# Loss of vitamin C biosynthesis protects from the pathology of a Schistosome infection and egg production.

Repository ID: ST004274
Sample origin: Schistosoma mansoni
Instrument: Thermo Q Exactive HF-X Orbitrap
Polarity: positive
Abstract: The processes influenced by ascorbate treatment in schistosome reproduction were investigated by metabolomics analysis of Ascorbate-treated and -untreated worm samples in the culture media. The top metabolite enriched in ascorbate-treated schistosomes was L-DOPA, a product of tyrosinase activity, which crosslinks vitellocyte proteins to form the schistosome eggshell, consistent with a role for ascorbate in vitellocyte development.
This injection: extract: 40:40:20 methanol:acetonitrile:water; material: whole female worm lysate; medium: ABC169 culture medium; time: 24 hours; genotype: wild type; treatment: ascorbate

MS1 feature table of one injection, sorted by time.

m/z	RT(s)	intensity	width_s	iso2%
594.448	77	1.0e6	7	-
283.174	78	2.4e6	3	-
226.179	78	2.4e6	5	-
245.185	78	2.4e6	6	-
506.360	78	2.3e6	5	-
434.338	78	1.6e6	5	-
108.080	78	1.3e6	7	-
538.422	78	1.3e6	5	-
111.044	78	1.1e6	7	-
188.128	78	1.1e6	14	-
526.313	79	2.5e6	5	-
233.149	79	2.3e6	5	-
208.154	79	2.2e6	5	-
518.321	79	2.1e6	6	-
192.159	79	2.0e6	5	-
219.133	79	1.7e6	6	-
587.354	79	1.7e6	6	-
840.573	79	1.5e6	9	-
367.320	79	1.3e6	6	-
247.166	79	1.1e6	8	-
124.087	79	1.1e6	8	-
104.107	79	1.1e6	6	-
260.160	79	8.4e5	5	-
562.325	79	8.3e5	8	-
130.086	79	6.5e5	17	-
196.096	79	5.7e5	8	-
623.316	81	1.0e6	3	-
183.101	81	8.7e5	6	-
241.154	82	1.4e6	6	-
189.123	82	1.1e6	7	-
162.112	82	7.9e5	6	-
171.112	83	2.4e6	14	-
128.070	83	6.4e5	25	-
179.081	83	5.9e5	7	-
258.169	83	4.4e5	7	-
118.122	84	2.5e6	8	-
243.206	84	1.8e6	11	-
285.123	84	1.5e6	15	-
166.082	84	1.3e6	5	-
86.060	84	6.7e5	23	-
